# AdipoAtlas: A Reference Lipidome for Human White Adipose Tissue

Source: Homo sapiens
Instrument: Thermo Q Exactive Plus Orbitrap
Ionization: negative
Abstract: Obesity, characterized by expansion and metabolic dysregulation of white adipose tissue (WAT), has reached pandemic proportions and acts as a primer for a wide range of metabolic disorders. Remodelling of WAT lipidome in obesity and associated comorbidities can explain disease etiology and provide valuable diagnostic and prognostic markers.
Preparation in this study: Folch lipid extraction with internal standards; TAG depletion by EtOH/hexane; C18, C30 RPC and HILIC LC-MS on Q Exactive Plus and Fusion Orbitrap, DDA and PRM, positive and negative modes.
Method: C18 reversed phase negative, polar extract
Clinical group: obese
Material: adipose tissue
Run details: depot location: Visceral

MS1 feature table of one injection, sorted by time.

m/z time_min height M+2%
506.398 12.24 1.2e5 39
187.942 12.24 6.8e4 -
617.184 12.24 4.9e4 -
413.222 12.24 4.2e4 -
403.167 12.24 4.2e4 -
254.917 12.25 2.6e5 -
164.947 12.25 8.9e4 -
624.205 12.25 3.7e4 -
284.268 12.26 4.4e5 -
283.264 12.26 2.2e5 -
159.939 12.26 7.8e4 -
384.193 12.26 5.2e4 -
265.148 12.26 5.1e4 -
160.974 12.26 5.0e4 -
117.919 12.26 4.3e4 -
115.921 12.27 1.1e6 -
466.235 12.27 7.4e4 -
465.232 12.27 4.1e4 -
116.921 12.28 1.6e5 -
186.929 12.28 2.5e5 -
602.210 12.29 4.4e4 -
534.223 12.29 3.8e4 -
549.197 12.30 5.0e4 -
618.188 12.31 1.0e5 -
101.934 12.31 9.4e4 -
418.247 12.31 6.2e4 -
413.196 12.31 6.1e4 -
686.175 12.31 5.8e4 -
446.242 12.31 4.8e4 -
204.124 12.31 4.5e4 -
754.163 12.32 4.6e4 -
545.226 12.39 2.2e5 19
244.888 12.48 5.9e4 -
134.865 12.51 1.3e6 -
310.931 12.51 8.6e5 -
169.833 12.51 4.0e4 -
498.916 12.52 8.1e4 -
298.887 12.52 5.4e4 -
850.554 12.52 4.8e4 -
134.865 12.54 1.2e6 -
955.594 12.54 1.1e5 -
328.904 12.54 4.4e4 -
634.891 12.54 4.1e4 -
486.416 12.55 6.3e4 -
216.937 12.55 6.3e4 -
395.909 12.56 6.3e4 -
225.897 12.58 4.4e4 -
296.890 12.59 7.9e4 -
440.889 12.60 2.3e5 -
666.842 12.62 4.3e4 -
594.854 12.62 4.0e4 -
364.878 12.63 4.9e4 -
134.865 12.64 1.2e6 -
588.898 12.64 2.4e5 -
656.885 12.64 1.1e5 -
578.869 12.64 1.0e5 -
226.963 12.64 8.1e4 -
492.899 12.64 7.6e4 -
447.909 12.64 6.4e4 -
604.872 12.64 6.0e4 -
438.874 12.64 5.3e4 -
628.874 12.64 4.9e4 -
469.913 12.64 4.6e4 -
656.825 12.64 4.2e4 -
310.931 12.65 8.8e5 -
957.610 12.65 1.8e5 -
572.852 12.65 1.0e5 -
718.856 12.65 9.0e4 -
526.867 12.65 6.6e4 -
786.843 12.65 5.4e4 -
506.861 12.65 5.2e4 -
566.834 12.65 4.0e4 -
566.903 12.66 5.9e4 -
453.926 12.66 5.8e4 -
588.837 12.66 5.3e4 -
708.826 12.66 4.1e4 -
672.859 12.67 3.7e4 -
215.868 12.67 4.6e4 -
432.865 12.67 4.1e4 -
134.865 12.68 1.2e6 -
498.848 12.68 4.5e4 -
234.761 12.69 1.3e5 -
598.855 12.69 7.1e4 -
959.617 12.69 4.2e4 -
780.826 12.69 3.9e4 -
310.931 12.71 8.7e5 -
232.764 12.72 1.7e5 -
640.839 12.72 7.3e4 -
148.950 12.72 6.7e4 -
167.837 12.72 5.3e4 -
236.759 12.72 4.3e4 -
776.814 12.72 4.1e4 -
650.868 12.73 1.7e5 -
644.851 12.73 1.1e5 -
646.857 12.73 5.2e4 -
724.873 12.73 4.8e4 -
134.865 12.73 1.2e6 -
170.833 12.73 4.7e4 -
134.865 12.77 1.3e6 -
409.311 12.82 7.7e4 -
